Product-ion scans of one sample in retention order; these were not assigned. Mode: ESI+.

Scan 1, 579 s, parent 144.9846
strong (>30%): 121.9663
medium (5-30%): 131.9602 144.9831
weak (<5%): 120.9357 121.9331 122.9786

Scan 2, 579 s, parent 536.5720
strong (>30%): 282.2776 536.5781
medium (5-30%): 100.0751 101.0701 119.0838 208.2492 221.1016 280.2676 284.2937 299.0547 299.3081 405.4230 444.3794 480.3326 489.8125 534.4308 534.5806
weak (<5%): 133.0996 147.1182 277.1844 283.2437 493.0020

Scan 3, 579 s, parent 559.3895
strong (>30%): 559.3874
medium (5-30%): 87.0455 123.0857 124.0875 183.0570 185.2073 203.1275 204.1302 224.1224 299.1545 309.2860 311.2958 363.1915 373.0853 455.0929 515.3334 539.2764 550.5754 557.1934 557.3666 557.4437 557.5345

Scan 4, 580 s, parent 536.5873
strong (>30%): 282.2813 283.2535 466.7390
medium (5-30%): 101.0792 147.0979 149.0397 175.1467 198.9099 212.1110 212.9844 266.2811 281.2932 299.2946 300.3083 311.2971 312.1358 336.8179 355.0711 479.3196 479.3552 480.3217 533.8552

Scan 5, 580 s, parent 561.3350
strong (>30%): 310.3098 559.3953 559.5208
medium (5-30%): 107.0861 124.0837 203.1031 227.1759 281.2978 282.2802 284.2917 311.3125 327.3234 335.0725 413.9662 437.1922 457.2820 479.2774 485.2215 515.3242 547.3157 558.2191 558.3819

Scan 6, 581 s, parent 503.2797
strong (>30%): 503.2852
medium (5-30%): 87.0406 207.0261 242.2838 265.2408 344.0686 412.3006 457.2717 458.2906 501.3412 501.3925
weak (<5%): 145.0509 377.0330 415.2325 500.3686 501.2935 501.4389

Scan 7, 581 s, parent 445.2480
strong (>30%): 445.2422
medium (5-30%): 99.0803 123.1167 223.1779 292.3038 399.2324 425.4604 428.4140 442.3473 443.3021 443.3390

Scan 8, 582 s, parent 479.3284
strong (>30%): 98.9842 479.3262
medium (5-30%): 100.1199 100.9886 116.9961 140.0085 225.1999 267.1726 311.1353 313.2791 435.3596 436.3706 476.2269
weak (<5%): 460.3871

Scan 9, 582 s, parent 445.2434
strong (>30%): 445.2410
medium (5-30%): 82.9497 231.0228 341.1906 353.2271 357.2946 388.2053 399.2296 441.1883 443.2961 443.3306
weak (<5%): 207.0996 397.2643 442.7789

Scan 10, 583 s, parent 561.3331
strong (>30%): 559.3857
medium (5-30%): 88.0448 124.0916 125.0839 273.2516 282.2809 307.0109 310.3048 311.2892 312.3282 445.2805 486.2998 515.3264 515.3876 557.1061 558.1508 559.1209 559.5238
weak (<5%): 373.3596 516.3052

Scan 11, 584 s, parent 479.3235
strong (>30%): 98.9843 479.3231
medium (5-30%): 116.9919 124.9363 133.0811 145.1035 181.0880 183.1742 311.1418 327.1977 339.2073 420.1709 435.3624 461.2868 476.5149
weak (<5%): 276.8741 310.1009 315.2079 452.3577 464.3897

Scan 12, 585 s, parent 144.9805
strong (>30%): 121.9676 144.9807
medium (5-30%): 100.1068 127.1157 131.9620
weak (<5%): 132.9606

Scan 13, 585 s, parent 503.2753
strong (>30%): 141.1437 248.1639 268.3008 342.1978 358.2028 399.2285 484.0039 500.3509 501.3663
medium (5-30%): 319.1360 400.2357 457.4727

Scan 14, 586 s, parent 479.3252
strong (>30%): 98.9849 479.3263
medium (5-30%): 267.1756 311.1375 435.3557 436.3738 477.2901 477.4074
weak (<5%): 109.0992 116.9961 124.9404 139.1394 142.9487 151.1454 270.2090 280.1289 283.2590 297.1262 376.4147 396.9808 413.1479 477.5119

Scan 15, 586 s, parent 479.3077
strong (>30%): 98.9858
medium (5-30%): 116.9971 124.9365 133.1034 147.0511 251.0898 267.1672 287.1979 309.0998 311.1458 420.2498 435.3641 444.3165 464.3301
weak (<5%): 100.9890 268.1740 312.1345 329.1441 476.3225 476.4424

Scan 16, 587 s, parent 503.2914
strong (>30%): 219.0695 296.1838 399.2526 447.8802 457.2817 475.2988 500.3091 501.3366 501.3713

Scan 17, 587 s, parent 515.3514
strong (>30%): 98.9867 515.3574
medium (5-30%): 84.0480 99.0862 184.0803 267.1677 275.1143 286.1684 350.2994 413.2855 426.7898 435.3654 467.3780 470.3158 474.2762 494.2141 497.3364 512.3740 512.4990 513.3379 513.3829
weak (<5%): 346.9928

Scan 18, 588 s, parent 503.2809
strong (>30%): 503.2853
medium (5-30%): 165.9319 385.2568 457.2817 483.3757 501.3500 501.4138
weak (<5%): 180.8661 283.1286 335.1816 463.4626 479.9847 481.1956

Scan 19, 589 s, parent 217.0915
strong (>30%): 215.1510

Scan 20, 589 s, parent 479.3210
strong (>30%): 98.9847 479.3256
medium (5-30%): 82.9459 116.9976 124.9395 167.0657 268.1780 435.3686
weak (<5%): 80.9725 127.1507 153.0564 227.2010 255.2416 284.2880 284.3222 311.1415 329.1535 436.3421 436.3686 437.3719 465.3391 476.4419

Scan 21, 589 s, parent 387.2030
strong (>30%): 385.2527 387.2021
medium (5-30%): 175.0614 199.1169 327.1428 341.1926 347.0367 385.3157

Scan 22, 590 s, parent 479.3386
strong (>30%): 98.9853
medium (5-30%): 80.9615 87.0463 99.0176 124.9352 268.1791 285.1749 295.1642 311.1300 312.1316 354.3822 365.1649 431.3678 435.3531 476.7760

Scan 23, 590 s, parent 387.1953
strong (>30%): 387.1989
medium (5-30%): 319.0050 341.2000 342.1933 372.2257 385.2580 385.2964

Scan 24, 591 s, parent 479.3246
strong (>30%): 98.9840 479.3281
medium (5-30%): 124.9369 227.1935 267.1758 309.0740 311.1322 435.3617 476.2838
weak (<5%): 116.9954 159.1160 167.1801 209.0776 357.1445 357.2776 364.1727 462.8111 464.3884

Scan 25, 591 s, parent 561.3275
strong (>30%): 559.3823 561.3199
medium (5-30%): 203.9805 283.2621 304.2315 311.3218 327.3282 354.9750 479.3352 515.3268 558.3950 559.1181 559.5231
weak (<5%): 87.0449 283.1534 285.1356 310.3245 324.2603 511.3724 513.3417 536.3602 545.4307

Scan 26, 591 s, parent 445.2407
strong (>30%): 445.2381
medium (5-30%): 107.9657 140.0347 203.1795 279.0740 360.0017 399.2263 443.2991 443.3323
weak (<5%): 324.9847 341.1933 443.2465

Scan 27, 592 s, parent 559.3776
strong (>30%): 87.0447 559.3789
medium (5-30%): 98.9834 133.0873 151.0715 191.8934 203.1170 262.1676 310.3061 421.3649 455.3362 457.2781 469.3131 472.4884 515.2899 515.3206 515.3649 539.4233 545.4940 556.3624 556.4017 557.3803

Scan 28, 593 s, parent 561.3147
strong (>30%): 559.3812 559.5150
medium (5-30%): 96.0807 126.0798 157.1257 168.0310 175.1085 233.1136 281.2987 282.2874 310.3138 350.1831 413.2655 445.4431 480.3163 503.4848 515.3228 516.3408 518.6805 535.9222 541.4283 559.5853

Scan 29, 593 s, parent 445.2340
strong (>30%): 445.2396
medium (5-30%): 89.0579 110.0367 285.2401 399.2356 401.2524 443.3045 443.3409
weak (<5%): 284.2845 295.1866 316.9749 342.2027 400.2094 443.2346

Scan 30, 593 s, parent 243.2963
strong (>30%): 85.1014
medium (5-30%): 107.9693 155.1192 224.1369

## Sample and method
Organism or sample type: Homo sapiens
MS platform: maXis impact HD
Study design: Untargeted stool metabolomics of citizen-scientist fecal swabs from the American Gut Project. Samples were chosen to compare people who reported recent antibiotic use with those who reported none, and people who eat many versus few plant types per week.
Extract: 90% ethanol-water
Method: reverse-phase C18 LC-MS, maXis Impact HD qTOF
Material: stool (fecal swab)
Study: American Gut Phase 1 - Metabolomics
